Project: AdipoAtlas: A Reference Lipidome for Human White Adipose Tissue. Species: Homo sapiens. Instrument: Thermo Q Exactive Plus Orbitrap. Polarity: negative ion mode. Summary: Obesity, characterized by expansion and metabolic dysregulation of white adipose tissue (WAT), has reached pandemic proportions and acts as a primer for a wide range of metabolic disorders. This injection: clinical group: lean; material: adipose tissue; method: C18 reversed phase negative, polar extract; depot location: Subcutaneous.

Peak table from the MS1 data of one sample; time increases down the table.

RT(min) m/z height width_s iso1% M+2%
20.78 115.920 2.7e5 17 - -
20.78 668.604 7.3e4 10 - -
20.79 653.619 6.3e4 10 - -
20.79 702.640 3.7e4 12 - -
20.81 206.972 2.2e5 8 6 -
20.84 833.676 2.7e5 13 53 17
20.84 1181.796 8.5e4 10 - -
20.84 643.580 8.2e4 9 24 -
20.84 874.698 5.1e4 6 - -
20.84 902.666 4.1e4 12 - -
20.84 1248.779 3.7e4 9 - -
20.85 718.596 3.7e4 9 - -
20.87 1180.792 1.3e5 9 - -
20.87 756.590 9.3e4 13 - -
20.89 646.612 3.7e4 11 - -
20.90 160.976 1.6e5 3 - -
20.90 842.672 1.3e5 10 - -
20.91 685.590 9.0e4 11 - -
20.93 982.652 7.9e4 18 - -
20.93 915.668 5.2e4 18 - -
20.93 757.594 4.6e4 11 - -
20.94 682.590 6.3e5 11 48 31
20.94 913.662 3.2e5 19 - -
20.94 709.609 2.0e5 11 44 14
20.94 160.976 1.8e5 5 - -
20.94 843.675 7.1e4 10 - -
20.94 718.616 6.5e4 9 49 -
20.94 1050.640 4.9e4 21 29 -
20.94 835.646 4.2e4 13 44 -
20.94 806.595 3.7e4 11 - -
20.95 760.606 7.8e4 10 - -
20.97 914.665 1.6e5 18 - -
20.97 981.649 1.6e5 21 - -
20.97 1106.784 1.2e5 13 68 23
20.97 1049.636 8.5e4 21 - -
21.00 1117.624 6.0e4 21 - -
21.01 718.635 3.9e4 10 51 -
21.03 160.976 1.6e5 4 - -
21.04 1047.758 3.6e4 17 82 -
21.08 691.643 6.8e4 11 - -
21.09 160.976 1.7e5 3 - -
21.10 690.640 1.4e5 11 - -
21.10 668.611 1.1e5 10 - -
21.14 160.976 1.7e5 6 - -
21.14 658.571 8.1e4 11 - -
21.15 136.863 7.9e5 195 - -
21.16 667.607 5.0e5 10 - -
21.16 440.888 8.7e4 55 - -
21.16 576.863 7.5e4 23 - -
21.16 684.598 4.7e4 9 - -
21.16 560.886 4.3e4 18 - -
21.16 134.866 4.6e5 6 - -
21.16 656.575 2.7e5 10 48 -
21.16 656.885 1.8e5 23 - -
21.16 578.868 1.4e5 23 - -
21.16 604.871 6.7e4 27 - -
21.16 469.912 5.2e4 22 - -
21.16 644.851 4.8e4 25 - -
21.16 216.937 4.7e4 24 - -
21.16 640.838 4.7e4 20 - -
21.16 462.879 4.3e4 22 - -
21.16 659.575 3.8e4 9 - -
21.17 498.915 9.4e4 41 - -
21.17 504.864 9.3e4 23 - -
21.17 714.843 4.4e4 20 - -
21.18 594.854 3.8e4 20 - -
21.19 310.931 5.4e5 47 - -
21.19 142.896 6.4e4 311 - -
21.19 786.842 4.3e4 21 - -
21.20 646.856 8.3e4 17 - -
21.20 792.859 4.7e4 18 - -
21.20 589.901 4.4e4 20 35 -
21.20 672.858 3.6e4 21 - -
21.21 372.901 5.5e4 54 - -
21.21 298.887 4.6e4 19 - -
21.22 634.890 4.1e4 24 - -
21.23 288.936 6.2e4 149 - -
21.23 724.872 8.7e4 19 - -
21.23 718.855 8.3e4 25 - -
21.24 160.976 1.8e5 6 - -
21.24 598.854 4.3e4 20 - -
21.25 580.865 4.6e4 23 - -
21.25 515.896 4.3e4 42 - -
21.28 655.599 6.9e4 9 - -
21.29 695.639 5.2e4 11 - -
21.29 681.614 6.5e4 9 - -
21.31 886.710 5.8e4 14 - -
21.32 654.596 1.7e5 10 - -
21.32 694.636 9.5e4 16 - -
21.34 856.688 3.4e5 9 - -
21.34 160.976 1.8e5 3 - -
21.34 885.706 8.9e4 16 - -
21.34 924.675 7.8e4 9 - -
21.34 846.658 7.0e4 10 49 -
21.35 656.592 4.8e4 10 - -
21.37 857.691 1.8e5 9 31 -
21.37 707.638 5.0e4 11 - -
21.37 925.680 4.0e4 8 - -
21.40 799.666 5.9e4 20 79 -
21.40 847.690 5.1e4 8 - -
21.41 995.665 3.1e5 20 - -
21.41 706.635 9.3e4 11 - -
21.41 1131.639 9.1e4 22 - -
21.41 917.649 6.0e4 16 - -
21.41 1199.627 5.6e4 25 55 -
21.41 989.648 4.1e4 17 - -
21.42 206.972 2.4e5 233 - -
21.42 256.955 7.7e4 260 - -
21.43 927.678 7.3e5 20 - -
21.43 849.661 7.8e4 19 49 30
21.43 985.636 4.4e4 20 - -
21.46 928.681 3.9e5 20 30 -
21.46 996.668 1.7e5 20 - -
21.46 668.620 7.2e4 9 45 -
21.46 1120.799 4.0e4 11 - -
21.48 160.976 1.7e5 9 - -
21.51 1063.652 1.6e5 21 66 24
21.51 862.700 9.6e4 19 - -
21.51 1061.774 6.0e4 19 71 25
21.52 1132.642 7.0e4 9 34 -
21.52 705.659 6.4e4 9 27 -
21.52 997.671 6.1e4 20 24 -
21.52 712.645 4.3e4 11 57 -
21.52 1057.635 3.8e4 19 - -
21.55 135.010 8.1e4 237 - -
21.56 704.656 1.2e5 9 - -
21.57 160.976 1.7e5 5 - -
21.59 680.619 6.6e5 10 43 -
21.59 970.755 1.0e5 16 67 22
21.59 1267.613 4.1e4 21 60 -
21.61 112.988 4.3e4 4 - -
21.61 670.591 1.6e5 9 39 24
21.61 682.626 7.6e4 10 20 -
21.61 697.609 6.2e4 8 33 -
21.61 112.987 5.1e4 8 - -
21.63 176.952 4.3e4 111 - -
21.65 160.976 1.8e5 5 - -
21.73 668.611 3.6e5 11 45 -
21.73 160.976 1.8e5 3 - -
21.74 115.920 3.0e5 55 - -
21.74 695.630 1.3e5 11 52 15
21.74 652.625 8.2e4 10 45 -
21.75 670.608 1.2e5 9 35 -
21.75 722.647 3.8e4 10 - -
21.79 112.987 6.2e4 15 - -
21.80 174.952 3.6e4 23 - -
21.80 692.656 8.3e4 10 41 -
21.82 112.983 4.1e4 7 - -
21.83 136.862 2.5e5 196 - -
21.83 160.976 1.8e5 6 - -
21.85 720.650 3.9e4 13 70 -
21.93 172.958 7.3e4 12 - -
21.93 508.876 6.9e4 84 - -
21.94 1075.789 8.0e4 13 66 31
21.95 873.706 7.6e4 21 - -
21.95 862.710 5.3e4 13 39 -
21.95 666.640 4.3e4 8 - -
21.99 874.709 4.5e4 22 - -
21.99 394.892 4.1e4 93 - -
21.99 984.771 1.2e5 17 74 -
21.99 687.606 5.7e4 10 - -
21.99 424.911 4.2e4 89 - -
22.02 684.606 4.6e5 10 41 -
22.02 711.625 1.9e5 10 36 -
22.02 644.851 5.4e4 70 - -
22.03 138.860 1.4e5 251 - -
22.03 263.877 1.1e5 200 - -
22.05 228.963 9.0e4 126 - -
22.06 686.602 1.0e5 10 - -
22.06 583.884 4.6e4 51 39 -
22.06 762.622 4.1e4 10 - -
22.12 265.875 6.3e4 179 - -
22.12 712.838 3.8e4 71 - -
22.15 300.902 9.2e4 123 - -
22.16 160.976 1.8e5 21 - -
22.16 640.838 7.6e4 111 - -
22.16 447.909 5.4e4 96 - -
22.16 692.656 5.1e4 9 - -
22.16 380.863 3.8e4 81 - -
22.17 504.864 1.3e5 114 - -
22.17 576.863 7.1e4 74 - -
22.17 112.999 4.5e4 73 - -
22.18 368.889 1.5e5 126 - -
22.18 232.764 3.6e4 46 - -
22.23 598.854 5.3e4 114 - -
22.24 458.879 9.0e4 120 - -
22.25 146.966 9.8e4 110 - -
22.25 666.841 4.2e4 26 - -
22.25 574.848 3.9e4 91 - -
22.26 718.855 1.3e5 114 - -
22.28 572.851 1.1e5 112 - -
22.28 530.867 5.7e4 98 - -
22.29 514.893 5.3e5 121 - -
22.29 582.880 3.6e5 118 - -
22.29 436.877 1.1e5 120 - -
22.29 157.872 4.7e4 58 - -
22.29 438.874 4.1e4 93 - -
22.29 244.888 3.8e4 114 - -
22.29 156.981 3.8e4 107 - -
22.30 115.920 4.2e5 36 - -
22.30 696.651 5.8e4 8 44 -
22.30 1000.793 4.6e4 11 - -
22.31 116.928 7.2e4 193 - -
22.33 1089.805 4.3e4 11 - -
22.35 160.976 1.9e5 22 - -
22.36 312.875 4.2e4 86 - -
22.37 650.868 2.3e5 115 - -
22.37 998.787 1.9e5 12 62 -
22.40 734.647 6.1e4 8 57 -
22.41 698.622 7.4e5 10 47 27
22.41 725.641 3.0e5 9 44 12
22.41 822.628 7.7e4 9 49 -
22.41 776.638 6.8e4 10 - -
22.41 662.643 4.2e4 7 49 -
22.42 594.854 5.5e4 94 - -
22.44 786.842 7.9e4 98 - -
22.44 560.886 4.1e4 65 - -
22.45 854.830 5.2e4 73 - -
22.46 515.896 5.8e4 77 - -
22.49 526.866 7.7e4 116 - -
22.49 298.887 7.6e4 135 - -
22.50 492.898 4.8e4 67 - -
22.50 498.915 1.4e5 149 - -
22.50 680.656 4.9e4 10 - -
22.50 506.861 4.8e4 83 - -
22.54 662.842 4.3e4 90 - -
22.57 119.947 8.1e4 137 - -
22.57 101.934 5.3e4 89 - -
22.58 191.946 4.8e4 148 - -
22.59 100.933 3.3e5 119 - -
22.59 434.862 5.4e4 93 - -
22.61 216.937 6.0e4 73 - -
22.61 708.826 5.7e4 101 - -
22.61 181.976 4.5e4 33 - -
22.63 820.740 4.8e4 9 53 -
22.67 116.921 6.5e4 113 - -
22.67 160.935 5.3e4 40 - -
22.69 458.868 5.2e4 109 - -
22.69 226.963 5.0e4 108 - -
22.70 1012.802 8.4e4 13 65 24
22.70 205.014 5.9e4 27 - -
22.71 113.024 4.0e4 39 - -
22.77 216.937 5.6e4 5 - -
22.79 1447.963 3.8e4 13 99 58
22.82 568.840 7.5e4 72 - -
22.82 366.874 5.1e4 102 - -
22.82 420.899 5.0e4 94 - -
22.82 776.813 3.6e4 96 - -
22.84 216.937 5.9e4 31 - -
22.88 158.975 6.5e5 9 - -
22.89 228.963 9.4e4 45 - -
22.89 307.922 4.0e4 74 - -
22.93 115.920 4.5e5 73 - -
22.93 390.881 3.7e4 85 - -
22.94 578.868 3.2e5 101 - -
22.94 537.900 7.8e4 98 - -
22.94 638.824 4.3e4 60 - -
22.95 370.886 5.1e4 115 - -
23.00 502.849 5.1e4 91 - -
23.00 112.999 4.3e4 16 - -
23.00 1027.821 4.3e4 7 - -
23.01 928.834 4.4e4 70 - -
23.02 165.979 2.3e5 129 - -
23.02 672.859 8.6e4 87 - -
23.02 526.855 6.1e4 90 - -
23.02 1026.818 5.5e4 10 - -
23.03 662.829 4.3e4 36 - -
23.04 673.875 3.7e4 73 - -
23.05 205.014 5.1e4 12 - -
23.05 702.877 4.7e4 89 - -
23.07 172.929 3.9e4 62 - -
23.08 634.890 7.9e4 103 - -
23.08 496.949 3.6e4 94 - -
23.08 137.035 8.0e4 395 - -
23.09 323.909 4.0e4 106 - -
23.18 181.976 4.1e4 6 - -
23.21 648.852 7.0e4 70 - -
23.23 848.771 1.1e5 7 56 19
23.24 556.873 3.8e4 96 - -
23.24 838.742 3.7e4 7 75 -
23.25 442.893 4.1e5 142 - -
23.25 646.856 1.9e5 90 - -
23.25 159.975 9.3e4 117 - -
23.25 364.877 7.5e4 124 - -
23.25 432.865 7.5e4 100 - -
23.25 822.755 6.0e4 8 59 -
23.25 428.961 4.5e4 76 - -
23.30 265.950 7.6e4 143 - -
23.32 594.842 6.1e4 93 - -
23.33 181.976 4.0e4 8 - -
23.34 216.937 4.7e4 5 - -
23.36 500.852 7.8e4 96 - -
23.38 117.055 3.9e4 184 - -
23.39 488.886 4.3e4 96 - -
23.40 704.815 4.0e4 65 - -
23.41 512.878 1.3e5 98 - -
23.41 716.839 4.5e4 49 - -
23.42 186.981 6.1e4 288 - -
23.43 401.925 9.2e4 135 - -
23.44 444.891 1.4e5 133 - -
23.44 782.830 8.3e4 81 - -
23.44 605.887 5.9e4 65 - -
23.44 636.827 5.5e4 87 - -
23.44 230.900 5.4e4 79 - -
23.44 740.846 5.1e4 88 - -
23.44 181.976 3.7e4 7 - -
23.45 588.897 8.8e5 129 - -
23.45 656.885 4.1e5 98 - -
23.45 510.881 4.1e5 104 11 -
23.45 860.847 7.4e4 80 - -
23.45 570.836 5.4e4 63 - -
23.45 850.818 5.0e4 78 - -
23.45 1309.916 4.0e4 17 80 -
23.46 580.865 1.0e5 92 - -
23.46 469.912 9.0e4 111 - -
23.46 725.875 3.9e4 37 - -
23.46 443.897 3.8e4 34 - -
23.58 205.014 7.1e4 45 - -
23.59 239.129 3.7e4 122 - -
23.62 1323.931 5.9e4 25 70 -
23.63 181.976 3.7e4 8 - -
23.67 181.976 4.0e4 7 - -
23.70 112.987 6.8e4 12 - -
23.82 604.871 1.3e5 22 15 -
23.82 708.826 4.4e4 21 - -
23.83 724.872 2.3e5 21 - -
23.84 928.834 4.0e4 19 - -
23.85 112.999 3.8e4 14 - -
23.86 536.884 1.6e5 142 - -
23.86 786.842 6.6e4 18 26 -
23.86 636.827 5.1e4 20 - -
23.86 391.896 3.8e4 22 - -
23.87 263.877 6.7e4 20 - -
23.87 134.047 5.7e4 344 - -
23.87 1337.947 3.8e4 18 - -
23.90 216.937 5.5e4 46 - -
23.91 568.839 6.5e4 18 - -
23.91 716.839 3.6e4 20 - -
23.94 205.014 3.9e4 6 - -
23.95 589.900 9.9e4 24 - -
23.96 657.888 5.7e4 20 - -
23.97 714.843 1.4e5 19 13 -
23.97 860.846 8.1e4 18 - -
23.97 782.830 7.9e4 19 - -
23.97 522.914 5.1e4 125 - -
23.97 740.846 5.0e4 20 - -
23.97 566.902 1.2e5 29 - -
23.98 112.983 5.8e4 13 - -
23.98 854.829 4.4e4 19 - -
23.98 590.902 4.3e4 20 - -
23.99 792.859 1.3e5 21 - -
23.99 850.818 4.5e4 17 - -
24.04 160.976 1.8e5 90 - -
24.04 1351.962 4.0e4 10 - -
24.08 451.291 9.9e4 309 - -
24.09 160.976 2.0e5 5 - -
24.10 105.017 1.1e5 117 - -
24.12 205.014 7.7e4 7 - -
24.12 181.976 4.5e4 11 - -
24.13 139.007 3.0e5 425 - -
24.13 228.963 9.9e4 59 - -
24.14 114.990 8.9e4 357 - -
24.15 160.976 2.1e5 4 - -
24.16 138.987 6.1e4 15 - -
24.27 160.976 2.1e5 3 - -
24.29 181.976 4.2e4 5 - -
24.31 205.014 4.9e4 9 - -
24.32 160.976 1.9e5 9 - -
24.32 761.596 6.5e4 34 - -
24.37 598.854 3.6e4 22 - -
24.38 231.931 2.1e5 510 - -
24.38 762.599 4.1e4 31 - -
24.42 594.854 5.1e4 24 - -
24.42 522.914 4.7e4 23 - -
24.43 704.814 4.3e4 16 - -
24.44 181.976 4.2e4 10 - -
24.44 391.896 3.7e4 15 - -
24.45 568.839 7.1e4 19 - -
24.45 323.909 3.8e4 23 - -
24.46 442.893 4.4e5 25 - -
24.46 572.851 7.7e4 21 - -
24.46 526.866 6.7e4 25 - -
24.46 740.846 5.9e4 20 - -
24.46 636.827 5.3e4 20 - -
24.46 590.901 4.3e4 21 - -
24.46 576.863 4.1e4 21 - -
24.47 724.872 2.7e5 20 - -
24.47 165.979 2.2e5 56 - -
24.47 672.858 8.9e4 20 - -
24.47 504.864 8.6e4 23 - -
24.47 782.830 8.3e4 19 - -
24.47 860.846 8.0e4 19 - -
24.47 432.864 6.3e4 24 - -
24.47 526.855 5.8e4 21 - -
24.47 502.849 4.9e4 22 - -
24.47 515.896 3.8e4 27 - -
24.48 401.925 9.6e4 24 - -
24.48 488.886 3.7e4 22 - -
24.48 432.925 3.7e4 22 - -
24.48 646.856 2.1e5 20 - -
